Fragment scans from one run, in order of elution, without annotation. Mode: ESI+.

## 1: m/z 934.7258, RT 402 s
ions:
  507.370: 5
  561.387: 5
  573.483: 6
  605.461: 4
  605.485: 6
  625.450: 4
  643.459: 15
  657.590: 8
  759.508: 4
  765.587: 4
  775.593: 4
  830.568: 8
  863.659: 9
  865.648: 6
  865.710: 4
  881.689: 8
  899.674: 6
  934.734: 100

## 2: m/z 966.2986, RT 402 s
ions:
  59.062: 3
  521.513: 35
  538.536: 36
  808.588: 55
  966.304: 100

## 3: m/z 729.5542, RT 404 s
ions:
  264.270: 2
  337.272: 5
  338.274: 10
  339.278: 11
  340.290: 4
  390.272: 2
  391.282: 6
  392.285: 5
  531.537: 4
  549.536: 3
  577.514: 3
  586.519: 2
  587.539: 4
  588.535: 18
  711.526: 3
  711.567: 2
  711.601: 6
  729.551: 100

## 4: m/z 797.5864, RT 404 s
ions:
  146.981: 2
  184.073: 60
  185.078: 6
  506.354: 2
  580.542: 3
  603.525: 4
  625.512: 10
  654.546: 5
  655.556: 4
  656.560: 14
  738.518: 11
  749.510: 16
  762.580: 3
  786.599: 100
  787.610: 5
  789.599: 2

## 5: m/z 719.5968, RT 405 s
ions:
  184.074: 53
  185.077: 10
  577.519: 8
  578.524: 100

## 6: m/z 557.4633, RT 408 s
ions:
  257.211: 10
  258.215: 6
  283.227: 12
  284.231: 15
  285.243: 8
  286.246: 9
  311.257: 7
  312.262: 10
  313.274: 16
  314.277: 21
  339.290: 8
  340.292: 14
  521.454: 3
  522.460: 100
  540.469: 9

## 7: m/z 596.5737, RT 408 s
ions:
  59.063: 17
  183.171: 5
  263.235: 6
  265.266: 4
  299.223: 38
  300.258: 6
  325.238: 17
  337.273: 4
  353.270: 17
  379.284: 64
  381.299: 8
  409.325: 9
  491.386: 5
  519.443: 33
  561.453: 9
  561.480: 15
  579.486: 8
  596.575: 100

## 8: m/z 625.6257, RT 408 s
ions:
  88.112: 23
  495.244: 6
  496.262: 14
  496.293: 9
  520.508: 11
  538.532: 9
  552.333: 3
  552.349: 10
  576.506: 7
  590.470: 18
  590.572: 10
  608.387: 100
  625.628: 2

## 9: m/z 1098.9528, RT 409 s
ions:
  264.267: 4
  523.463: 3
  558.562: 3
  559.559: 3
  560.502: 45
  561.445: 9
  576.566: 16
  577.573: 28
  595.589: 8
  638.478: 3
  739.620: 6
  757.645: 3
  900.665: 3
  901.679: 11
  919.693: 5
  1063.728: 48
  1081.737: 100
  1098.961: 17

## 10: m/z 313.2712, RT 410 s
ions:
  57.077: 6
  65.043: 6
  71.089: 9
  81.075: 2
  85.100: 3
  91.057: 87
  103.072: 3
  121.029: 6
  137.129: 4
  149.026: 100
  205.088: 35
  230.101: 5
  257.254: 10
  296.195: 5
  296.228: 3

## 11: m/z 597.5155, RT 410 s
ions:
  59.065: 52
  261.218: 21
  264.243: 14
  299.222: 34
  300.222: 21
  300.235: 13
  309.281: 47
  326.234: 15
  379.289: 48
  380.288: 100
  382.313: 14
  407.315: 20
  408.318: 27
  410.335: 14
  492.410: 29
  505.447: 13
  520.444: 98
  562.474: 13

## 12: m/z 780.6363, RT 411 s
ions:
  184.076: 5
  465.359: 6
  467.370: 28
  467.390: 7
  493.391: 4
  507.369: 57
  523.471: 8
  573.505: 5
  591.495: 24
  591.527: 5
  605.542: 13
  639.550: 14
  721.518: 12
  745.621: 9
  762.632: 5
  763.577: 5
  763.611: 50
  780.632: 100

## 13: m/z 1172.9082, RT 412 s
ions:
  165.095: 3
  429.374: 68
  603.530: 25
  607.501: 4
  608.526: 8
  616.513: 3
  632.548: 4
  633.516: 6
  634.536: 4
  744.558: 100
  1172.918: 46

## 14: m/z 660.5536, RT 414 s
ions:
  467.375: 37
  643.527: 5
  660.554: 100

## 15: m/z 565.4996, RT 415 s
ions:
  211.202: 3
  245.225: 3
  262.253: 21
  263.253: 22
  264.269: 16
  265.272: 16
  281.269: 3
  282.283: 4
  283.225: 5
  283.282: 6
  285.243: 46
  311.259: 22
  337.274: 34
  339.292: 5
  529.513: 9
  546.518: 4
  547.470: 80
  547.530: 100

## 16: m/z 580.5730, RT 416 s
ions:
  59.063: 34
  163.112: 11
  233.191: 54
  235.206: 13
  245.222: 13
  247.173: 13
  283.207: 14
  293.180: 11
  313.272: 100
  339.299: 12
  517.462: 100
  545.451: 35
  545.472: 19
  547.471: 23
  562.506: 25
  563.458: 25
  563.480: 28
  580.574: 91

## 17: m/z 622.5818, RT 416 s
ions:
  272.211: 13
  309.278: 19
  325.235: 46
  325.267: 16
  326.271: 16
  327.280: 14
  335.254: 10
  336.268: 8
  337.267: 16
  338.279: 8
  379.284: 39
  454.127: 8
  510.182: 25
  545.463: 26
  587.481: 76
  587.527: 10
  605.489: 100
  622.588: 37

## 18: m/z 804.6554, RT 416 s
ions:
  184.074: 17
  337.275: 5
  414.270: 6
  439.345: 4
  467.364: 5
  493.388: 6
  505.362: 13
  507.395: 5
  509.378: 7
  599.491: 10
  605.549: 71
  619.566: 100
  688.489: 6
  746.599: 89
  746.642: 11
  769.590: 6
  786.596: 8
  787.595: 28

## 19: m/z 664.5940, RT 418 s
ions:
  83.084: 21
  100.113: 100
  293.188: 41
  309.293: 33
  319.195: 23
  549.480: 38
  549.507: 25
  604.424: 86
  629.520: 40
  629.555: 27
  646.604: 14
  647.489: 20
  647.512: 14
  647.532: 38

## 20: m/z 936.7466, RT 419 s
ions:
  313.272: 3
  505.356: 3
  589.485: 9
  591.502: 6
  605.480: 6
  627.460: 6
  645.468: 6
  743.589: 4
  753.599: 6
  767.611: 6
  783.630: 4
  785.634: 5
  849.703: 8
  865.680: 4
  867.706: 29
  883.702: 8
  901.703: 10
  936.747: 100

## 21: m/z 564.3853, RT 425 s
ions:
  149.096: 4
  151.076: 18
  163.083: 3
  177.090: 5
  191.108: 7
  233.148: 4
  415.356: 100
  416.361: 4
  416.380: 4
  546.530: 2
  547.315: 2
  564.393: 69

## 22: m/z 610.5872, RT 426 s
ions:
  59.064: 2
  311.258: 11
  312.262: 19
  313.266: 14
  314.278: 5
  315.281: 3
  335.259: 2
  336.262: 4
  337.272: 14
  338.278: 22
  339.281: 17
  574.488: 2
  575.494: 100
  593.503: 25
  610.585: 6

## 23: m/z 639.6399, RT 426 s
ions:
  88.114: 13
  335.182: 3
  336.179: 5
  509.182: 4
  510.187: 19
  534.519: 4
  534.531: 3
  552.536: 9
  566.245: 22
  622.312: 100
  622.413: 12
  622.499: 7
  639.640: 41

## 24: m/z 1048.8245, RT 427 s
ions:
  309.280: 12
  339.294: 1
  529.365: 1
  575.509: 2
  599.503: 1
  1048.820: 100

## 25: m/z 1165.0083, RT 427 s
ions:
  574.514: 100
  613.476: 92
  1165.001: 69

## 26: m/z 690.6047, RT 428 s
ions:
  100.113: 23
  313.274: 20
  314.280: 9
  315.279: 4
  317.181: 4
  318.190: 3
  320.195: 3
  327.288: 30
  364.255: 9
  378.271: 10
  430.378: 3
  549.505: 11
  549.533: 11
  575.503: 32
  575.527: 3
  630.449: 17
  673.495: 4
  690.599: 100

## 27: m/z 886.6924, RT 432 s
ions:
  219.177: 3
  279.171: 2
  309.278: 23
  573.491: 5
  577.530: 4
  579.536: 26
  586.389: 4
  587.399: 7
  766.519: 4
  826.649: 5
  851.633: 7
  851.655: 9
  851.683: 16
  868.631: 4
  869.684: 4
  886.697: 100

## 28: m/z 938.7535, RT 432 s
ions:
  467.375: 4
  489.352: 3
  505.346: 3
  505.363: 3
  507.405: 2
  575.514: 4
  589.490: 6
  591.505: 3
  613.483: 4
  629.471: 4
  741.618: 2
  745.596: 2
  761.605: 3
  785.614: 3
  867.704: 3
  869.719: 14
  885.724: 3
  938.767: 100

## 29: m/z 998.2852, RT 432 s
ions:
  207.033: 4
  221.087: 5
  267.005: 4
  281.054: 11
  297.089: 4
  341.023: 4
  355.057: 4
  355.071: 8
  355.084: 5
  371.081: 1
  371.104: 24
  429.091: 17
  445.116: 16
  503.106: 10
  503.121: 2
  963.231: 7
  963.258: 12
  998.284: 100

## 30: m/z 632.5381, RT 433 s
ions:
  177.156: 8
  263.239: 10
  285.233: 19
  287.246: 22
  311.256: 62
  311.273: 41
  313.268: 22
  335.258: 37
  337.265: 21
  339.286: 12
  361.298: 12
  387.279: 9
  491.389: 7
  586.520: 23
  597.491: 100
  615.475: 20
  615.502: 54
  615.525: 8

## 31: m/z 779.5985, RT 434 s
ions:
  361.274: 18
  362.279: 17
  387.289: 84
  388.293: 100
  390.314: 8
  392.295: 52
  393.294: 38
  418.307: 10
  419.305: 8
  482.388: 8
  506.377: 12
  510.297: 7
  511.298: 11
  637.555: 13
  638.556: 64
  761.573: 12
  762.622: 13
  762.648: 7

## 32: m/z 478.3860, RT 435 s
ions:
  88.114: 100
  207.039: 5

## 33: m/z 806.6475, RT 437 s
ions:
  171.104: 6
  184.073: 100
  185.081: 12
  227.129: 8
  443.034: 8
  489.328: 7
  489.357: 9
  507.369: 38
  509.378: 23
  533.377: 9
  535.417: 6
  573.486: 8
  601.513: 24
  665.589: 6
  771.610: 36
  771.648: 12
  789.608: 10
  789.642: 8

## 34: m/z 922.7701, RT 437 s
ions:
  491.370: 14
  547.463: 13
  575.498: 24
  589.481: 32
  591.497: 22
  593.505: 12
  613.481: 40
  630.471: 18
  631.476: 12
  755.617: 32
  769.625: 25
  787.650: 29
  851.698: 21
  851.730: 15
  869.659: 16
  869.713: 100
  887.730: 61
  904.649: 14

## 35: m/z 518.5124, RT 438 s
ions:
  89.064: 4
  151.097: 15
  252.274: 9
  262.261: 3
  280.261: 31
  333.309: 6
  347.185: 1
  417.293: 5
  500.477: 5
  518.508: 100

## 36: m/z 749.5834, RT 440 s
ions:
  125.002: 5
  184.073: 100
  185.075: 19
  454.325: 5
  511.394: 4
  574.492: 7
  591.493: 7
  606.557: 20
  607.562: 20
  608.561: 80
  747.221: 7

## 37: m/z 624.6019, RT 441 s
ions:
  325.241: 12
  325.274: 9
  326.275: 14
  327.256: 9
  327.283: 12
  337.272: 9
  338.277: 17
  339.283: 16
  353.269: 100
  379.285: 11
  381.301: 20
  437.363: 7
  463.375: 5
  519.441: 13
  547.474: 39
  589.508: 73
  607.520: 24
  624.604: 7

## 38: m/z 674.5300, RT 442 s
ions:
  173.132: 4
  313.276: 20
  327.281: 7
  377.271: 12
  379.288: 24
  429.361: 3
  589.467: 6
  589.493: 9
  597.463: 5
  597.485: 6
  625.497: 7
  639.523: 23
  639.552: 4
  657.474: 10
  657.512: 11
  657.538: 12
  657.555: 10
  674.529: 100

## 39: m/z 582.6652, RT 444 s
ions:
  59.063: 11
  165.091: 7
  283.228: 10
  285.242: 44
  311.258: 39
  313.271: 3
  337.261: 7
  337.271: 17
  339.290: 7
  429.374: 5
  529.504: 5
  533.487: 12
  547.473: 100
  547.508: 22
  549.482: 8
  549.497: 3
  565.504: 13
  565.533: 8

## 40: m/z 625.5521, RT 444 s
ions:
  59.064: 27
  263.238: 10
  325.240: 8
  327.255: 74
  328.256: 76
  353.271: 24
  354.272: 36
  379.283: 41
  380.287: 59
  381.304: 10
  382.303: 10
  407.317: 38
  408.321: 81
  410.336: 10
  519.445: 18
  520.443: 100
  548.477: 65
  575.500: 10

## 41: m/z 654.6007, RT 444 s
ions:
  59.068: 2
  88.077: 6
  88.113: 60
  265.258: 3
  282.284: 2
  313.277: 5
  339.291: 1
  341.300: 3
  393.088: 5
  525.180: 11
  581.229: 3
  581.251: 5
  581.263: 6
  619.524: 16
  636.616: 4
  637.299: 38
  637.524: 1
  654.594: 100

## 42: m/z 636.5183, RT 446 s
ions:
  203.179: 8
  204.184: 10
  269.225: 9
  270.231: 14
  287.239: 12
  288.239: 19
  289.244: 10
  313.274: 63
  314.277: 100
  315.280: 55
  337.272: 13
  338.276: 7
  339.291: 16
  361.274: 8
  362.277: 18
  363.285: 16
  601.515: 76
  619.521: 88

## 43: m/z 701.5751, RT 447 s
ions:
  286.248: 21
  337.263: 38
  338.276: 58
  364.265: 63
  404.273: 20
  405.294: 25
  406.306: 67
  428.319: 28
  428.354: 21
  440.403: 21
  456.379: 25
  524.479: 84
  603.535: 67
  616.481: 100
  616.506: 78
  666.584: 49
  683.592: 54
  684.520: 70

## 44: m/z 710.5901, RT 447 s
ions:
  361.271: 2
  389.303: 11
  411.309: 7
  437.325: 26
  439.307: 3
  439.341: 6
  465.319: 2
  465.358: 9
  467.371: 7
  493.388: 16
  496.278: 2
  521.459: 24
  549.486: 18
  665.455: 6
  669.224: 3
  675.550: 2
  693.554: 12
  710.587: 100

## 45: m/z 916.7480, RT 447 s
ions:
  277.217: 11
  293.214: 7
  309.280: 48
  575.507: 31
  587.469: 9
  589.484: 37
  601.450: 15
  603.458: 10
  605.484: 22
  617.436: 19
  619.455: 19
  643.457: 80
  645.474: 14
  809.651: 10
  863.686: 9
  865.709: 8
  881.686: 100
  899.698: 86

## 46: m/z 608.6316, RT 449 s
ions:
  261.224: 12
  311.255: 31
  313.270: 35
  335.250: 8
  337.272: 30
  341.307: 8
  383.130: 9
  439.209: 16
  440.207: 23
  495.267: 28
  496.268: 100
  551.338: 11
  552.331: 79
  573.488: 70
  575.505: 17
  591.361: 9
  591.511: 21
  608.639: 9

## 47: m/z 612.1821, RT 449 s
ions:
  263.237: 5
  264.240: 5
  311.259: 6
  312.263: 9
  313.274: 57
  314.278: 98
  315.280: 23
  337.274: 43
  338.278: 76
  339.283: 31
  340.293: 10
  341.297: 3
  575.501: 5
  576.506: 99
  577.510: 100
  594.515: 9
  595.520: 10
  612.179: 6

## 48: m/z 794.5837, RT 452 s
ions:
  132.139: 50
  339.296: 7
  465.388: 8
  477.361: 22
  495.367: 42
  497.373: 6
  503.375: 13
  521.381: 23
  549.417: 9
  575.511: 8
  577.525: 28
  603.537: 20
  604.534: 7
  734.610: 7
  743.628: 6
  759.612: 17
  777.634: 10
  794.594: 100

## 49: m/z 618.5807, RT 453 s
ions:
  236.239: 11
  252.268: 2
  254.251: 2
  262.254: 18
  264.269: 17
  280.265: 2
  282.284: 3
  337.276: 5
  359.267: 2
  360.262: 8
  361.260: 7
  570.563: 5
  582.562: 9
  582.588: 3
  600.566: 100
  601.518: 5
  618.580: 20

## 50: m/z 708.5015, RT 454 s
ions:
  88.114: 14
  339.284: 9
  409.297: 10
  411.308: 13
  435.305: 67
  439.193: 10
  495.275: 26
  549.483: 9
  551.326: 38
  575.489: 12
  575.510: 45
  575.535: 6
  601.505: 12
  607.392: 41
  651.191: 25
  663.453: 91
  667.233: 100
  708.506: 76

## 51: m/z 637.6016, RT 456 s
ions:
  263.238: 4
  264.241: 3
  265.254: 2
  337.274: 43
  338.278: 47
  339.290: 45
  340.293: 49
  528.487: 2
  601.520: 3
  602.521: 100
  620.533: 25

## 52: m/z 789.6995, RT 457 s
ions:
  184.074: 100
  185.077: 27
  186.079: 10
  491.373: 3
  492.376: 5
  600.505: 4
  604.540: 41
  771.666: 5

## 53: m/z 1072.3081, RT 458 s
ions:
  267.000: 2
  281.054: 5
  297.079: 2
  341.020: 6
  355.067: 18
  371.103: 16
  415.042: 2
  429.093: 9
  445.121: 13
  503.109: 7
  519.131: 2
  577.135: 1
  593.161: 1
  1021.206: 2
  1021.245: 1
  1037.277: 11
  1037.333: 1
  1072.307: 100

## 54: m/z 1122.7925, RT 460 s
ions:
  250.251: 2
  264.270: 4
  600.596: 7
  618.621: 65
  636.617: 5
  636.646: 3
  780.661: 6
  942.707: 12
  942.739: 12
  1104.778: 57
  1104.850: 4
  1122.792: 100

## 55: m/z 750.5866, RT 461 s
ions:
  88.115: 3
  451.342: 3
  453.318: 8
  453.358: 3
  477.325: 12
  479.334: 2
  479.372: 3
  493.435: 2
  533.417: 2
  547.468: 1
  561.490: 2
  575.505: 22
  589.480: 2
  608.562: 2
  609.578: 11
  668.525: 2
  733.597: 2
  750.580: 100

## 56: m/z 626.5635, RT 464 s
ions:
  325.273: 7
  326.278: 13
  327.286: 18
  328.293: 14
  329.296: 8
  337.274: 7
  338.278: 12
  339.284: 16
  340.293: 15
  341.295: 12
  383.316: 5
  409.331: 18
  411.346: 6
  437.365: 15
  465.394: 6
  590.526: 4
  591.526: 100
  609.537: 9

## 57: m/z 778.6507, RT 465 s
ions:
  479.334: 27
  479.371: 15
  481.370: 33
  489.401: 13
  491.408: 8
  505.349: 27
  507.365: 19
  517.415: 8
  561.451: 9
  573.492: 12
  575.505: 42
  577.516: 30
  601.516: 23
  602.521: 11
  603.530: 22
  725.609: 14
  743.621: 100
  761.621: 32

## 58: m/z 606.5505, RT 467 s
ions:
  248.239: 15
  262.252: 39
  271.203: 5
  272.202: 4
  279.116: 10
  280.117: 10
  335.180: 8
  335.258: 28
  336.179: 9
  337.274: 33
  363.289: 5
  550.252: 4
  557.492: 9
  558.572: 4
  570.564: 7
  588.573: 100
  589.522: 41
  606.560: 60

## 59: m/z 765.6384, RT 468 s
ions:
  465.356: 5
  466.359: 7
  467.373: 6
  468.374: 8
  491.373: 9
  492.375: 10
  493.389: 4
  494.394: 6
  575.493: 2
  575.509: 4
  576.507: 17
  579.540: 10
  580.538: 100
  590.487: 2
  602.518: 3
  730.610: 9
  748.608: 3
  765.634: 81

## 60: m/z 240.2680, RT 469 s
ions:
  55.060: 7
  70.073: 3
  84.083: 6
  85.043: 23
  99.044: 3
  114.095: 4
  127.089: 66
  139.089: 4
  149.023: 10
  155.119: 11
  181.093: 4
  195.130: 5
  198.093: 15
  198.135: 4
  223.092: 8
  223.121: 12
  223.159: 6
  240.270: 100

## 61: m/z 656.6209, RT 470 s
ions:
  88.115: 54
  252.995: 11
  281.013: 48
  297.006: 17
  309.046: 100
  337.079: 21
  351.131: 13
  361.267: 9
  549.290: 64
  579.333: 25
  591.378: 86
  620.605: 25
  621.413: 38
  621.431: 24
  638.598: 33
  639.418: 19
  639.444: 30
  656.623: 89

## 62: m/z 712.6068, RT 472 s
ions:
  155.105: 1
  367.326: 6
  438.325: 2
  439.341: 55
  439.387: 1
  453.354: 3
  467.373: 34
  495.407: 2
  523.467: 38
  537.480: 3
  551.504: 11
  578.523: 8
  579.518: 5
  652.452: 4
  677.571: 2
  677.621: 1
  695.550: 3
  712.604: 100

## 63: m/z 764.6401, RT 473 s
ions:
  340.285: 3
  465.356: 16
  467.374: 15
  491.371: 25
  493.391: 15
  519.425: 2
  547.476: 5
  573.491: 4
  575.506: 26
  579.534: 100
  603.535: 4
  729.601: 3
  747.615: 4
  764.637: 87

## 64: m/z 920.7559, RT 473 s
ions:
  277.215: 5
  467.370: 3
  491.374: 4
  573.484: 3
  575.504: 9
  577.512: 4
  589.480: 21
  591.495: 20
  603.455: 3
  605.484: 3
  613.481: 15
  629.479: 22
  743.580: 3
  813.663: 2
  867.711: 8
  869.722: 15
  885.715: 21
  920.747: 100

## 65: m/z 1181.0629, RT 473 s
ions:
  309.282: 4
  313.273: 32
  339.291: 25
  551.502: 64
  569.425: 2
  569.512: 6
  577.518: 73
  586.535: 26
  595.525: 17
  612.555: 100
  1145.826: 3
  1172.323: 3
  1181.069: 20

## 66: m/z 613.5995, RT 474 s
ions:
  313.274: 47
  314.278: 48
  339.290: 46
  340.293: 51
  577.520: 4
  578.521: 100
  596.533: 10

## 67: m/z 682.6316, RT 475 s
ions:
  59.062: 1
  60.086: 2
  88.073: 2
  88.079: 4
  88.113: 44
  151.076: 1
  425.295: 7
  496.269: 4
  497.267: 4
  545.526: 1
  608.402: 3
  609.395: 13
  647.533: 2
  664.632: 14
  665.454: 40
  682.626: 100

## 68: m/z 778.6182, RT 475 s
ions:
  309.280: 12
  478.354: 14
  479.344: 17
  479.369: 29
  480.376: 42
  481.348: 42
  481.374: 51
  503.372: 17
  504.379: 38
  505.363: 100
  547.473: 12
  573.480: 27
  575.506: 45
  589.482: 12
  593.559: 11
  603.536: 22
  743.622: 45
  761.623: 41

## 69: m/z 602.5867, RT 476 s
ions:
  236.236: 18
  250.249: 2
  254.250: 2
  262.253: 21
  264.269: 11
  280.266: 2
  282.279: 2
  313.275: 4
  314.277: 8
  315.280: 5
  327.287: 4
  328.293: 6
  329.298: 4
  361.273: 2
  567.524: 31
  572.574: 3
  584.575: 8
  602.583: 100

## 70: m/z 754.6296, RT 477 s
ions:
  313.276: 9
  339.289: 12
  455.371: 21
  463.394: 3
  465.398: 4
  467.405: 5
  481.350: 14
  481.388: 23
  509.388: 5
  521.461: 3
  523.474: 9
  537.430: 3
  577.521: 45
  694.496: 4
  719.619: 25
  737.619: 7
  737.645: 3
  754.638: 100

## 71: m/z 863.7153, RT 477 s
ions:
  532.404: 14
  547.468: 28
  562.374: 13
  563.440: 14
  576.507: 24
  590.405: 33
  604.528: 20
  605.548: 31
  606.550: 100
  678.638: 14
  745.584: 20
  746.606: 12
  803.606: 15
  828.701: 14
  845.647: 26
  846.449: 82
  846.655: 21
  846.680: 60

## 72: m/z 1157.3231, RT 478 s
ions:
  266.284: 6
  309.282: 4
  560.583: 7
  561.579: 5
  578.587: 100
  579.591: 96
  1157.332: 24

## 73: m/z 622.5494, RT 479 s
ions:
  262.253: 12
  263.257: 20
  264.261: 10
  266.275: 3
  267.289: 4
  281.269: 3
  337.274: 21
  338.278: 36
  339.284: 48
  340.293: 27
  341.304: 3
  342.311: 3
  586.585: 8
  587.541: 4
  603.592: 3
  604.591: 100
  605.538: 4
  622.551: 79

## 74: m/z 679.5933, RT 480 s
ions:
  59.064: 8
  263.237: 8
  264.240: 5
  379.284: 61
  380.288: 74
  381.300: 62
  382.303: 100
  407.317: 35
  408.319: 56
  464.379: 5
  490.398: 11
  492.412: 13
  573.492: 8
  574.489: 75
  601.516: 7
  602.521: 77
  644.530: 6
  662.544: 27

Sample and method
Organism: Homo sapiens
Time: 7 days
Method: positive ion mode
Material: white adipose tissue
Dose: 1 uM
Study: Metabolomics Workbench ST000675 - GNPS - Effects of rosiglitazone treatment on lipid composition
Keywords: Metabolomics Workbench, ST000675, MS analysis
